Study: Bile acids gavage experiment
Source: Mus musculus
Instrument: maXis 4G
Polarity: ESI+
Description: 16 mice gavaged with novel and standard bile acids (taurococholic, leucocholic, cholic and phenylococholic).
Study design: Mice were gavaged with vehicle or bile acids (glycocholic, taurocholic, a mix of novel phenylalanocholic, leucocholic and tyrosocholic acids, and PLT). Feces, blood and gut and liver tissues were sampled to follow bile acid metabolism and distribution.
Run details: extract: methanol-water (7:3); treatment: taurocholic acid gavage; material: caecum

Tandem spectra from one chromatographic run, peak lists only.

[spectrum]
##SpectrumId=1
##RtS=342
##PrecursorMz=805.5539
Product m/z	RelativeIntensity
130.091	28
170.066	21
348.175	21
355.259	35
357.272	55
373.270	44
389.273	35
411.247	35
413.264	1000
414.207	42
414.267	354
415.281	324
416.284	86
417.286	25

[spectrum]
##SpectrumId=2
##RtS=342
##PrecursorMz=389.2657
Product m/z	RelativeIntensity
97.069	856
105.073	609
107.090	583
109.069	1000
119.089	716
131.088	556
133.104	843
145.104	883
147.119	811
157.103	592
159.118	938
161.134	623
185.133	658
211.149	543

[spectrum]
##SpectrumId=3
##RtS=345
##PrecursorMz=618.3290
Product m/z	RelativeIntensity
148.006	402
162.057	318
202.083	928
208.062	500
230.041	331
313.149	1000
315.167	444
325.155	452
395.259	443
477.992	326
502.260	243
520.268	249
540.013	349
558.023	247

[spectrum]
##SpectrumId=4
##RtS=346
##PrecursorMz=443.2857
Product m/z	RelativeIntensity
121.110	36
149.134	47
152.081	42
164.132	39
181.041	63
183.127	36
185.140	48
235.107	82
260.161	39
301.235	89
302.245	48
339.264	37
425.277	56
443.287	1000

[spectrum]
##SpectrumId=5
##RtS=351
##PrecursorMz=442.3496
Product m/z	RelativeIntensity
81.075	96
83.094	58
85.034	1000
91.058	58
95.090	109
97.107	129
109.105	163
121.104	77
123.120	71
139.114	93
144.104	266
147.118	95
159.120	57
442.350	520

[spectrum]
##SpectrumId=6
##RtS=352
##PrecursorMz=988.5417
Product m/z	RelativeIntensity
391.278	101
462.258	169
463.276	90
480.280	122
481.276	110
498.286	1000
499.291	247
500.290	156
516.297	114
594.237	108
594.351	88
595.241	118
596.256	148
597.253	181

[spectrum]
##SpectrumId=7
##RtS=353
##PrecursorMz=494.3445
Product m/z	RelativeIntensity
85.034	257
104.110	131
123.048	1000
124.050	79
137.061	125
144.105	199
149.098	145
184.075	582
305.248	198
306.251	68
333.239	961
334.242	210
435.270	132
494.345	833

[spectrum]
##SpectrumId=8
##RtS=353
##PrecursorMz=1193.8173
Product m/z	RelativeIntensity
391.281	53
408.314	21
413.264	1000
414.267	262
415.269	38
431.275	38
803.544	540
804.548	239
805.555	65

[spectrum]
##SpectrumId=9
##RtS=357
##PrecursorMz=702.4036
Product m/z	RelativeIntensity
184.075	124
197.128	80
201.073	73
214.145	85
227.170	78
260.126	72
311.142	90
327.262	90
333.180	1000
334.178	251
339.149	123
361.173	108
385.226	76
474.255	188

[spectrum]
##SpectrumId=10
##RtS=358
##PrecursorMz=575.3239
Product m/z	RelativeIntensity
116.075	122
124.113	63
158.101	104
159.078	69
172.115	86
206.099	105
229.156	166
271.179	1000
272.184	155
299.173	233
300.173	107
319.183	182
320.192	79
412.260	109

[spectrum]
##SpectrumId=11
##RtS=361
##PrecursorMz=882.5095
Product m/z	RelativeIntensity
104.111	80
184.074	172
437.190	52
450.294	47
468.307	1000
469.308	221
470.310	52
470.343	42
490.289	88
491.295	29

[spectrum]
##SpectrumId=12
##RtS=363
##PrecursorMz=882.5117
Product m/z	RelativeIntensity
184.077	115
185.171	50
415.214	176
416.213	101
427.255	50
437.196	357
438.189	79
468.305	1000
469.316	184
470.333	117
490.290	231
491.301	76
542.248	52
687.418	52

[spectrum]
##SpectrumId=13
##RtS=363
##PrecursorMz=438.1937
Product m/z	RelativeIntensity
98.989	352
124.973	217
145.107	267
155.010	189
165.089	276
175.148	204
189.134	243
261.143	254
268.260	235
299.255	1000
300.258	270
303.124	280
369.277	198
438.198	869

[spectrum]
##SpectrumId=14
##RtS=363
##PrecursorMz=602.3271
Product m/z	RelativeIntensity
140.071	199
146.063	352
162.055	379
188.092	512
190.054	390
192.064	546
208.064	247
209.071	193
214.047	508
220.038	379
299.256	1000
300.261	197
356.271	191
518.295	203

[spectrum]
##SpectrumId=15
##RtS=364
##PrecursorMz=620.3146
Product m/z	RelativeIntensity
148.007	586
230.040	1000
395.257	427
413.264	161
455.993	162
475.992	256
477.987	174
484.249	510
502.255	313
503.262	203
520.270	549
540.005	447
558.020	133
620.311	135

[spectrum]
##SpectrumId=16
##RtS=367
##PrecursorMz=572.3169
Product m/z	RelativeIntensity
122.032	73
122.063	128
140.072	142
148.076	77
158.084	602
159.118	76
164.116	76
176.090	164
177.098	102
220.040	103
299.156	103
299.258	1000
300.264	100
518.291	131

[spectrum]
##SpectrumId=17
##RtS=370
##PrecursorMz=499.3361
Product m/z	RelativeIntensity
104.113	333
106.113	82
125.004	112
184.075	1000
185.076	417
186.077	422
199.149	77
208.062	72
215.942	71
311.259	73
337.251	135
461.299	69
462.264	128
499.337	524

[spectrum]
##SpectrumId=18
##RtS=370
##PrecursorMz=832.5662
Product m/z	RelativeIntensity
216.063	51
299.256	690
300.260	158
379.222	75
387.287	38
422.265	209
423.265	57
437.189	96
438.200	45
440.274	1000
441.277	268
442.279	41
516.297	58
517.304	52

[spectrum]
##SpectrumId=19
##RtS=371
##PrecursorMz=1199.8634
Product m/z	RelativeIntensity
357.276	28
410.322	58
411.326	38
415.279	862
416.282	222
417.285	31
433.290	153
434.294	39
785.591	41
786.594	51
787.594	22
807.571	1000
808.575	520
809.578	130

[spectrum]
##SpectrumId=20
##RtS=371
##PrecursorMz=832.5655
Product m/z	RelativeIntensity
216.064	27
268.261	23
299.256	542
300.260	109
379.221	59
422.263	252
423.267	47
440.274	1000
441.277	225
442.278	38

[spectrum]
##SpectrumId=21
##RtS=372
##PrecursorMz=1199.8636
Product m/z	RelativeIntensity
357.276	29
410.323	56
411.328	25
415.280	1000
416.284	247
417.287	40
433.291	177
434.295	42
785.590	29
786.597	37
807.574	983
808.577	569
809.580	138

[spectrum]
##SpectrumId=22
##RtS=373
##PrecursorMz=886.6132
Product m/z	RelativeIntensity
104.112	51
184.074	100
476.312	35
494.321	1000
495.325	264
496.328	42

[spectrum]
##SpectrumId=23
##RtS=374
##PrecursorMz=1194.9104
Product m/z	RelativeIntensity
357.278	174
375.290	103
408.307	159
410.326	419
411.329	112
413.266	374
414.268	137
415.281	1000
416.284	128
433.288	253
785.597	310
786.589	163
807.575	852
808.574	114

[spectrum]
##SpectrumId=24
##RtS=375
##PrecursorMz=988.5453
Product m/z	RelativeIntensity
337.271	170
462.266	663
463.270	263
464.265	83
480.277	679
481.276	221
482.277	87
494.321	207
498.287	1000
499.290	395
500.286	112
516.306	185
517.300	78
596.253	154

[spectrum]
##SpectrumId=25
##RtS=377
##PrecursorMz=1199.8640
Product m/z	RelativeIntensity
184.077	142
413.264	796
414.266	237
415.280	1000
416.294	240
417.284	111
433.281	173
504.306	159
520.337	164
542.318	130
806.577	125
807.568	803
808.576	491
809.567	178

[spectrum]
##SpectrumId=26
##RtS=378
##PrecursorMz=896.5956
Product m/z	RelativeIntensity
104.111	181
184.070	37
335.258	24
361.274	94
362.278	37
445.236	139
482.327	46
502.327	74
503.339	44
504.303	1000
505.307	319
506.238	22
506.306	66
516.313	28

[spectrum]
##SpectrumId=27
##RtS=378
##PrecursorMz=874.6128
Product m/z	RelativeIntensity
104.112	176
184.073	115
279.230	27
299.251	28
311.260	62
312.259	51
357.277	54
480.344	80
482.321	1000
483.325	267
484.262	32
484.330	82
504.307	34
542.321	29

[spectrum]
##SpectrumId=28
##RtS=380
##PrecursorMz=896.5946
Product m/z	RelativeIntensity
104.111	234
105.116	87
184.079	79
361.275	115
445.234	151
457.217	85
478.293	87
500.274	133
501.277	108
502.288	92
504.304	1000
505.307	277
506.260	68
566.324	88

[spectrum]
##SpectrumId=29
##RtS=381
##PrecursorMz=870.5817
Product m/z	RelativeIntensity
104.112	47
216.065	59
263.242	67
306.281	79
337.273	453
338.278	118
339.277	46
357.277	49
437.193	59
460.280	207
478.288	1000
479.297	314
480.290	70
482.321	124

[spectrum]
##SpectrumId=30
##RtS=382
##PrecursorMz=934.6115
Product m/z	RelativeIntensity
104.111	143
483.246	104
520.341	60
542.319	1000
543.324	282
544.326	69

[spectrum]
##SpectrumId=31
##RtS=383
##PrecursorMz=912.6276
Product m/z	RelativeIntensity
104.112	71
184.075	132
502.328	31
520.261	20
520.338	1000
521.341	325
522.345	62
542.319	100
543.322	27

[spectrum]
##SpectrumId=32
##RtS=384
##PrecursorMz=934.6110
Product m/z	RelativeIntensity
104.111	133
184.075	37
483.248	96
484.252	44
520.335	63
542.317	1000
543.262	20
543.322	293
544.334	241
545.340	55

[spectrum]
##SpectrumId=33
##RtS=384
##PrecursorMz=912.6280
Product m/z	RelativeIntensity
104.110	82
184.074	159
483.250	20
502.317	34
520.337	1000
521.341	273
522.343	64
542.319	134
543.324	51

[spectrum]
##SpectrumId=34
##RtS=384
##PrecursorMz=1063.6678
Product m/z	RelativeIntensity
104.112	226
184.073	195
520.338	1000
521.339	314
542.317	465
543.327	154
544.336	629
545.343	213
546.350	50
566.319	53
568.338	93
590.337	51
1061.659	62
1063.671	359

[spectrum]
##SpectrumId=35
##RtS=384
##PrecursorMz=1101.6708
Product m/z	RelativeIntensity
104.110	73
105.117	25
184.076	90
520.337	1000
521.340	326
522.340	100
542.323	120
543.320	39
543.367	25
544.343	75
545.329	30
566.323	35
568.340	26
590.317	38

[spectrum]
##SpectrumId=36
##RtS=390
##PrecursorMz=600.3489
Product m/z	RelativeIntensity
110.065	69
122.063	408
134.063	76
140.074	102
152.073	405
170.086	97
188.093	1000
189.095	84
206.100	141
220.037	465
266.281	64
276.060	333
516.305	537
517.309	168

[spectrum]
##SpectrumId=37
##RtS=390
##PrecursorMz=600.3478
Product m/z	RelativeIntensity
122.064	511
134.063	132
140.073	196
152.073	488
153.074	77
170.083	96
188.093	1000
189.097	134
206.102	180
220.036	462
276.064	331
516.304	532
517.309	198
546.318	75

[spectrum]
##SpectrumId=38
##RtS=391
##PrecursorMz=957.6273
Product m/z	RelativeIntensity
184.074	999
185.080	92
454.286	39
462.289	34
478.329	42
496.338	1000
497.339	230
498.340	31
508.342	36
518.320	177
519.330	44
520.327	29
542.320	49
566.320	32

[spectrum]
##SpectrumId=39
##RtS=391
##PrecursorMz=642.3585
Product m/z	RelativeIntensity
140.074	88
152.072	283
170.081	110
188.093	492
206.104	133
220.038	85
282.280	52
294.071	118
339.286	1000
340.289	202
341.291	61
540.303	85
542.246	111
558.319	135

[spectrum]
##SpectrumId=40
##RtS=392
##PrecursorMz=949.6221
Product m/z	RelativeIntensity
184.075	759
185.079	43
313.274	54
436.286	26
454.293	75
455.294	37
459.253	30
476.272	39
494.315	40
496.340	1000
497.342	247
498.254	82
498.344	32
518.320	70

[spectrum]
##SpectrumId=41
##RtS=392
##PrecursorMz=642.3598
Product m/z	RelativeIntensity
122.060	71
152.073	152
173.022	69
188.091	334
206.104	89
220.039	73
282.276	81
313.275	95
339.241	74
339.290	1000
340.294	173
341.306	84
540.308	188
558.331	85

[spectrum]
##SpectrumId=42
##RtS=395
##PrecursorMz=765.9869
Product m/z	RelativeIntensity
104.111	577
459.247	128
460.241	37
478.329	24
496.333	140
497.347	39
518.232	30
518.319	1000
519.322	248
519.467	28
520.328	40
763.476	20

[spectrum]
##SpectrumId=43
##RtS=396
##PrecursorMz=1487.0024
Product m/z	RelativeIntensity
496.336	251
497.338	60
991.672	1000
992.673	489
993.671	162
994.669	36
1013.648	25
1014.657	36
1487.009	260

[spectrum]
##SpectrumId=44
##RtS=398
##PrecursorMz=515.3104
Product m/z	RelativeIntensity
104.111	357
146.984	52
313.271	52
459.246	1000
460.250	76

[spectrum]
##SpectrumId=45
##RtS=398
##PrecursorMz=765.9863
Product m/z	RelativeIntensity
104.111	177
184.079	61
213.126	26
228.120	27
459.241	121
460.244	47
496.338	170
497.332	57
518.318	1000
519.325	271
520.297	33
522.352	34
523.362	32
544.329	30

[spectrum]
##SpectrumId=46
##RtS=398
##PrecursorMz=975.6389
Product m/z	RelativeIntensity
104.111	108
136.082	48
184.072	86
228.132	36
356.189	63
459.251	47
488.252	89
496.338	1000
497.341	248
498.346	42
518.322	505
519.326	115
522.353	60
801.430	39

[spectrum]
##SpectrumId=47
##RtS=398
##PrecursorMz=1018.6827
Product m/z	RelativeIntensity
104.111	97
184.073	88
496.338	1000
497.341	330
518.320	556
519.321	341
520.340	72
522.352	374
523.359	99
544.337	73
1014.664	258
1015.666	264
1016.667	106
1018.689	834

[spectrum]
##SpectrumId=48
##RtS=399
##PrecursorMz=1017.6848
Product m/z	RelativeIntensity
104.111	160
184.075	519
459.245	69
496.338	1000
497.340	273
518.319	531
519.322	170
520.328	72
522.352	750
523.355	243
544.340	87
1013.654	67
1014.654	67
1017.686	286

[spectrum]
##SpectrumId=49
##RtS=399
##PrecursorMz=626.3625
Product m/z	RelativeIntensity
122.064	228
134.060	103
140.072	136
152.072	330
170.079	51
188.093	1000
189.095	105
206.101	198
220.037	507
250.044	87
276.063	357
542.320	562
543.320	142
572.319	64

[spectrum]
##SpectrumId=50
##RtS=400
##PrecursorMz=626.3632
Product m/z	RelativeIntensity
106.069	188
122.063	636
123.069	141
134.061	194
140.072	338
152.072	523
170.084	177
188.094	1000
206.102	291
220.036	861
276.059	255
542.324	660
543.328	191
572.339	125

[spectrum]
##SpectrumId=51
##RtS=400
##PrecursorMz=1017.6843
Product m/z	RelativeIntensity
104.111	356
184.074	703
337.273	67
496.337	1000
497.337	326
502.284	71
518.320	586
519.323	314
520.334	119
522.351	595
523.352	213
524.372	60
544.338	179
545.346	106

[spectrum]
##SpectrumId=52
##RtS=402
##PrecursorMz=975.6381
Product m/z	RelativeIntensity
104.112	52
184.074	102
438.295	23
480.309	26
488.252	34
496.338	1000
497.341	271
498.344	41
518.321	78
522.363	20
559.296	20

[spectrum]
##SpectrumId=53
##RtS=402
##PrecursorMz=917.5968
Product m/z	RelativeIntensity
216.064	37
266.284	30
339.287	447
340.291	91
419.251	49
420.283	38
438.295	527
439.298	111
462.297	233
463.297	39
480.306	1000
481.310	251
482.313	44
482.354	70

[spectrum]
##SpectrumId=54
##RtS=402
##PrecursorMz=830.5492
Product m/z	RelativeIntensity
104.111	292
266.284	65
284.296	52
420.290	87
438.295	545
439.298	104
440.285	27
459.245	379
460.253	96
502.279	49
504.330	53
518.320	1000
519.318	211
520.330	36

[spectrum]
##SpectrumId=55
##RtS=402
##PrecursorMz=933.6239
Product m/z	RelativeIntensity
104.111	51
184.075	102
438.295	39
478.328	28
496.337	1000
497.339	262
498.341	36

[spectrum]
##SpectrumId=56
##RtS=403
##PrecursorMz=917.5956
Product m/z	RelativeIntensity
284.291	47
339.287	465
340.290	112
419.250	50
438.295	520
439.300	126
462.295	217
463.299	44
480.306	1000
481.310	283
482.264	46
482.357	471
483.361	104
522.354	98

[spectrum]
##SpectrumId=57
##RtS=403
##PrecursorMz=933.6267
Product m/z	RelativeIntensity
104.111	53
184.075	149
438.298	49
478.325	28
496.337	1000
497.341	273
498.343	39
522.352	25
544.334	75

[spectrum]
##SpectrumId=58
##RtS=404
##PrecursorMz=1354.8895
Product m/z	RelativeIntensity
184.074	70
438.296	1000
439.295	253
461.283	73
480.308	888
481.305	291
482.355	351
483.364	90
496.342	94
522.349	513
523.347	191
544.336	157
875.599	79
917.593	159

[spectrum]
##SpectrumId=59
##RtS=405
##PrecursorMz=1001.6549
Product m/z	RelativeIntensity
104.111	50
184.075	55
480.342	204
481.346	51
482.357	111
483.364	27
504.342	28
522.353	1000
523.356	296
524.358	58
544.335	103
545.341	23

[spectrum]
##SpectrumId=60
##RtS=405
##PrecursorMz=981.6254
Product m/z	RelativeIntensity
104.112	203
184.075	65
482.353	46
485.264	72
488.255	68
496.339	74
502.312	52
518.317	53
522.353	342
523.351	156
544.334	1000
545.336	282
546.345	82
559.287	62
